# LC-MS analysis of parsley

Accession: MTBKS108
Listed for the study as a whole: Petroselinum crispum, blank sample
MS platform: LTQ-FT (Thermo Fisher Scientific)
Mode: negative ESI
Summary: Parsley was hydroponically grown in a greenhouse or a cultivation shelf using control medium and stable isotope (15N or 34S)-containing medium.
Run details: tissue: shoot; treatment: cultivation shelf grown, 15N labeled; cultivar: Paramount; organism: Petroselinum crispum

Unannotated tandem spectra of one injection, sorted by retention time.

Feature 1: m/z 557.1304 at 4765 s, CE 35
349.2055 2
376.9931 1
453.3931 2
461.2500 1
467.4766 1
471.2897 2
473.2106 4
479.3702 3
513.1873 100
529.5916 2
538.5864 4
539.2401 3
540.7928 2

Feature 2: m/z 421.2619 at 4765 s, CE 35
145.0882 8
148.8447 3
163.0863 2
185.0486 6
212.9598 3
216.9788 6
239.2451 3
285.0082 1
291.3137 3
293.1871 2
300.9835 2
315.1031 3
323.3438 1
325.3321 25
325.9950 2
339.3385 24
341.2138 1
343.4184 5
353.2253 3
357.3518 100
361.2506 2
370.1872 2
375.0236 58
386.7378 6
390.9160 2
392.0015 6
402.4175 5
403.3031 22
405.2888 2
406.3504 9
415.4303 4

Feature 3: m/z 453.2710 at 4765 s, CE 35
200.9261 2
315.0339 1
391.4192 2
407.2996 100
435.1783 4
435.8356 1

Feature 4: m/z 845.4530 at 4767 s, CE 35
259.2795 1
277.3482 2
355.2065 2
359.0549 2
397.2661 8
405.3157 3
415.2055 10
423.4592 1
477.2032 2
501.3003 4
514.4479 5
515.4714 5
549.0649 1
567.4071 41
585.3154 100
610.5056 2
615.9124 1
665.5690 11
683.4484 7
698.6575 3
721.5164 1
725.6490 1
727.5306 3
748.5884 1
765.4077 2
767.2908 2
777.0878 7
780.9684 23
799.0147 6
801.0807 5
801.7009 4
808.1968 3
809.4271 2
827.0015 8
827.6490 5

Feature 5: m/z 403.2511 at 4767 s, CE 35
221.0643 1
315.2782 1
325.2589 2
341.3459 19
343.0000 1
359.2980 100
360.9003 2
387.3580 20

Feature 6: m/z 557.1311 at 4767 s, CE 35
261.1617 2
324.1420 3
325.2900 2
349.2200 2
425.2863 6
426.9382 1
428.7161 1
438.5176 1
451.4433 2
455.9875 2
471.2074 9
493.2980 3
510.5549 4
511.3620 3
513.2209 100
520.7314 2
539.0021 5
549.4055 1

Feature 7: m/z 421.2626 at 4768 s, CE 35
153.1345 2
201.0710 5
237.2419 4
259.1585 2
267.3303 4
271.1768 3
279.1976 5
287.2218 3
291.2060 2
302.2455 2
303.0734 2
321.6871 1
325.3174 42
339.3670 34
343.3168 3
353.2991 3
357.3282 100
362.2027 1
363.2609 3
371.0270 1
372.9762 2
375.1766 47
381.3415 1
384.0280 3
385.2351 7
387.1891 2
402.9742 32
403.8185 21

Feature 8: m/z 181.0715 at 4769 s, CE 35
58.9457 5
70.9410 4
72.8846 1
85.0429 5
86.9483 2
88.9322 26
97.0097 3
100.9524 36
102.9276 1
113.0033 12
114.9624 4
118.8680 36
130.9746 17
143.0046 10
148.8885 13
160.9651 9
163.0108 100

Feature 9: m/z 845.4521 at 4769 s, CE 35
249.1510 1
397.2815 4
405.1780 2
422.9243 3
514.2405 11
515.2880 9
549.4967 4
567.4064 41
585.2748 100
629.5470 1
665.2900 5
667.5014 3
688.5223 1
741.8565 1
748.6403 2
761.3406 2
781.0434 24
781.6890 2
791.4423 2
799.7368 1
801.5193 6
809.0624 2
809.8116 1
827.1402 10
827.8032 2

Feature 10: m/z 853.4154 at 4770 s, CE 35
397.1229 22
409.4327 15
413.2673 11
472.9385 29
495.3751 14
497.3425 41
522.5324 8
587.1400 15
605.5488 7
620.4416 17
635.7483 15
679.2772 15
687.7740 40
713.4902 12
715.3982 18
717.3046 19
731.6741 7
735.5726 41
737.6346 7
739.2693 11
745.6782 28
746.2838 26
763.6490 7
773.5769 26
775.6379 67
791.3259 77
793.4804 15
806.5023 100
807.4667 6
808.7227 97
809.8746 37
810.6701 8
816.7295 19
825.5627 71
830.3145 19
835.4341 100

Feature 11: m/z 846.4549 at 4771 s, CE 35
243.2202 2
261.1068 2
329.7357 2
331.3507 3
391.3286 1
397.3200 2
405.3373 6
416.2239 6
424.2224 1
490.3430 1
495.3052 1
498.4099 1
499.5626 1
515.4183 1
516.4277 2
526.3868 2
549.3003 3
567.3114 36
568.4124 7
585.3670 100
586.1867 29
586.9630 2
626.2193 2
630.2974 1
665.5428 3
666.4659 3
683.5020 3
750.5234 2
775.5355 5
780.9764 2
781.8674 3
801.4383 1
802.4363 5
806.8165 2
827.6238 13
828.8469 8

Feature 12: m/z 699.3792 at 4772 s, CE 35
311.3135 2
397.2181 12
415.3745 1
494.6918 1
585.7565 2
616.6734 1
653.2182 100
655.6451 1
660.4675 1
663.1658 2
668.1309 1
675.8641 3
677.8374 2
680.8087 2
681.6433 2
693.6064 2

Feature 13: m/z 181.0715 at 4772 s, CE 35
58.9696 5
70.9742 5
72.9643 3
84.9524 4
86.9466 3
88.9026 28
96.8541 2
100.9863 40
102.8518 1
112.9833 11
114.9764 3
118.9573 35
124.9679 2
131.0008 13
142.9494 11
148.9685 10
161.0151 7
163.0121 100

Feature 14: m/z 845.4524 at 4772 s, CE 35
261.1571 2
277.3102 2
288.2927 1
348.8116 2
365.2552 1
391.4211 1
397.3081 3
405.3249 3
415.3217 2
451.3481 1
514.3848 5
515.0786 7
526.3984 1
549.4524 2
567.2463 31
585.3582 100
587.5115 3
665.3973 3
683.1555 4
691.2769 1
729.4847 1
744.8604 1
748.4197 5
749.5336 4
780.9853 29
783.4453 1
800.3157 4
801.4835 3
809.0682 2
812.2823 1
813.2385 5
814.5376 3
827.5995 9

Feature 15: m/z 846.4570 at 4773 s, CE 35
278.2641 2
288.1417 3
325.3051 2
389.1692 2
397.1841 5
405.3355 3
424.5156 2
448.2124 2
467.8838 3
479.3189 3
496.4192 1
503.4560 2
515.4486 5
516.3489 5
521.3209 1
549.3245 1
567.4666 32
568.2897 8
570.3459 2
571.2278 4
585.3107 100
586.4705 34
587.8669 3
665.6625 1
728.9459 2
750.8325 7
782.1509 3
790.5538 2
800.3527 3
801.6637 3
802.5241 5
806.4739 2
807.5672 1
816.2656 2
827.5057 8
829.0046 3

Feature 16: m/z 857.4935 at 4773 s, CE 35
283.3117 22
291.0879 6
307.1607 14
327.2622 13
444.9980 44
471.2869 34
484.7903 25
509.5450 8
525.3217 14
586.9009 20
588.0482 15
619.8505 41
622.4240 35
641.7803 11
675.3746 16
684.6094 12
727.3108 46
759.2209 4
761.1966 21
769.6937 10
789.0466 8
795.5075 18
811.1246 47
811.8073 40
813.3370 10
825.3235 7
830.4186 6
832.0535 23
837.1795 13
839.4773 100

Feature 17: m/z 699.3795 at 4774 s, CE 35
397.2317 6
423.5042 3
429.4145 1
451.2512 1
493.3257 2
535.3894 2
545.4365 2
557.5799 1
578.4187 2
595.7415 2
599.1320 2
641.6218 1
647.8394 1
653.2756 100
654.1049 4
655.0302 6
680.6960 4
683.4661 1
686.4799 2

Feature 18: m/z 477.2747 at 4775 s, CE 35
196.9554 2
215.1327 1
279.2514 100

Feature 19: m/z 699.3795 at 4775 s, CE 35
251.2086 2
294.3175 4
303.1928 2
313.3679 2
354.3478 2
358.2885 6
362.1354 2
385.3395 2
398.2258 7
411.8779 1
505.4451 1
543.8082 2
573.4636 4
577.4518 1
579.1694 3
589.5070 2
604.9047 2
610.7063 14
616.3930 5
617.1813 2
627.3624 3
653.3572 9
654.3710 100
664.5930 3
681.2332 2
682.3953 2
683.6669 18

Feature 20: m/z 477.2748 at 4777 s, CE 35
197.0779 2
215.1172 1
279.2627 100

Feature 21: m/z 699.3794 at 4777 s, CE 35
263.1025 3
397.2518 8
419.3920 1
429.2869 1
445.7050 1
546.5158 2
558.2972 2
593.0295 2
613.3477 1
640.3611 3
645.8620 1
653.1998 100
655.3441 6
671.9366 1
680.2969 2
681.3868 7

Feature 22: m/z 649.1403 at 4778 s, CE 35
201.9972 2
314.3170 1
319.8513 3
372.0395 9
387.1746 5
391.3603 2
392.4502 6
427.4713 3
444.2310 2
457.5501 2
463.5112 5
477.2642 6
479.4741 3
559.2617 4
560.1346 2
570.4858 9
577.6314 3
582.2310 4
585.8793 2
604.1479 12
605.0640 6
606.1926 100
609.6880 4
612.4221 2
615.5515 2
617.4872 6
620.7670 2
622.2935 6
631.5790 8
632.3306 13
633.1234 3
633.9738 1

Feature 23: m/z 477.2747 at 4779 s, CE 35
197.0346 2
215.1029 1
279.2690 100

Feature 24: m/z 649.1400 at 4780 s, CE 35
278.2722 2
311.2580 1
324.0721 1
327.0299 2
339.3664 1
371.2148 2
445.5123 1
449.1855 1
450.2158 1
477.5526 2
481.1610 1
557.0045 1
575.1093 1
586.3990 1
602.8462 5
603.4792 6
605.2639 100
610.7369 3
617.5530 1
630.3586 3
631.2392 7
634.3640 2
639.1093 9
642.9069 1

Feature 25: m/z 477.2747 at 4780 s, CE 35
197.0945 2
215.0818 1
279.2790 100
280.2697 20

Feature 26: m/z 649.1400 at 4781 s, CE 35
222.1793 2
237.2010 2
244.9479 3
341.8621 3
387.1025 9
421.4581 5
427.6554 4
447.4807 7
449.4677 4
495.5059 6
520.4553 4
530.6038 3
546.5759 4
551.2086 6
558.9254 4
565.8075 5
566.7390 5
573.5471 7
574.7737 3
588.1177 9
589.8926 2
593.8465 4
596.2487 8
598.7889 7
603.4284 14
604.4812 17
606.2396 100
612.1311 6
613.1075 2
613.7698 13
614.6248 2
615.4418 5
616.4638 8
617.6204 6
631.7548 52
632.5306 5

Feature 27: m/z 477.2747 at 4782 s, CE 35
197.0699 2
215.1685 1
279.2596 100
280.2810 15

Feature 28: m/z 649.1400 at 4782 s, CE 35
246.0877 1
445.4241 2
467.3423 1
477.0254 3
495.3107 2
529.5103 2
533.5081 1
540.1028 3
563.1546 2
573.1113 2
587.2662 4
605.3012 100
613.6898 1
615.8821 3
616.5472 2
617.3593 4
630.5102 2
631.2930 7

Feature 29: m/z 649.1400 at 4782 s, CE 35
284.2238 4
309.1622 7
327.1190 9
398.1089 4
427.4069 3
442.1957 3
454.2632 8
481.7137 4
497.1553 8
504.1876 11
518.8774 4
547.4857 5
555.5823 12
561.3581 3
565.8875 3
569.3806 4
570.6617 7
573.6057 5
578.3806 3
588.1105 5
589.2383 8
590.3188 6
593.7975 7
603.2866 18
604.3446 15
606.1856 100
607.1729 7
612.0409 7
614.3328 11
618.0878 3
618.8950 4
620.5862 3
631.4792 37
632.2382 7
636.5231 9
639.9318 5

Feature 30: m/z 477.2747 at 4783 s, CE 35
197.0310 2
215.0903 1
279.3260 34
280.2585 100
281.2859 13

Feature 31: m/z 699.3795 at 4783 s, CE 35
221.8636 6
356.1170 12
359.2268 2
363.2245 2
398.2224 2
402.1209 5
419.9418 4
425.4298 3
446.4410 13
448.0048 4
457.3748 1
548.4338 2
565.5456 3
610.0797 10
626.1033 15
636.5487 5
638.7899 5
644.8319 5
654.1599 100
654.8021 14
656.3413 4
663.7701 17
670.0729 4
682.1765 25
683.2991 15

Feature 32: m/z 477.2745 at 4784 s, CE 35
197.1459 2
215.0643 1
279.2677 100
280.2859 18

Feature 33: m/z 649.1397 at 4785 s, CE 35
272.9673 2
309.3431 1
316.0779 1
331.1576 2
337.1038 3
396.6984 4
442.4467 3
478.4722 1
502.3303 2
524.1422 2
540.3034 1
545.2770 1
547.4235 5
552.6752 2
555.3315 1
564.9114 1
581.2490 2
587.8251 5
599.4454 1
602.9879 7
603.6187 6
605.2657 100
606.9966 2
613.0457 3
613.6766 1
616.3677 3
631.2410 5

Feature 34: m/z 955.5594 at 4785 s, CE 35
401.0221 28
477.2244 66
499.5568 12
533.3774 19
567.2288 15
625.3766 46
637.1202 10
709.5963 16
763.9573 33
773.4263 11
851.1403 22
851.7661 9
882.0380 100
909.2112 58
911.2958 38
930.3552 8
937.0412 35
937.6948 25
939.0650 42
947.4573 25

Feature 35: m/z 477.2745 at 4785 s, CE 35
197.0095 2
279.3363 34
280.2648 100
281.2993 13

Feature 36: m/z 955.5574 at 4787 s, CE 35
394.4378 22
477.2986 56
516.3844 21
551.8868 100
624.2468 14
625.8538 22
663.4924 15
709.5865 29
739.2826 31
743.3760 22
767.6763 7
773.4101 63
798.8043 7
841.5486 23
854.7596 14
859.5828 90
868.4356 44
893.2341 49
895.0636 57
898.0010 76
902.2781 20
911.8741 17
936.9600 42
937.7202 12

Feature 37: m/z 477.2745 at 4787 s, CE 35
197.0689 2
215.1306 1
279.3292 34
280.2863 100
281.2792 12

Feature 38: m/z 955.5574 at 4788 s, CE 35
346.2086 8
364.1518 10
477.4668 2
478.1343 5
500.6678 9
503.0350 4
530.2488 12
572.2582 2
626.0635 46
694.1740 9
726.0212 16
763.3541 3
856.5887 2
860.4301 100
863.0986 12
868.3986 4
869.6754 4
882.8782 6
911.5339 3
920.0380 4
924.1911 3
938.6301 4
953.7088 3

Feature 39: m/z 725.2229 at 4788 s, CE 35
355.1966 2
417.0934 1
487.0887 1
517.2979 10
531.2440 100
549.2789 6
707.3288 2

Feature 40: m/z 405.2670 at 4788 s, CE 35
248.2385 1
286.8438 1
341.2149 26
355.4370 1
359.2922 100
361.0215 5
365.1703 1
387.4038 25
389.2678 3
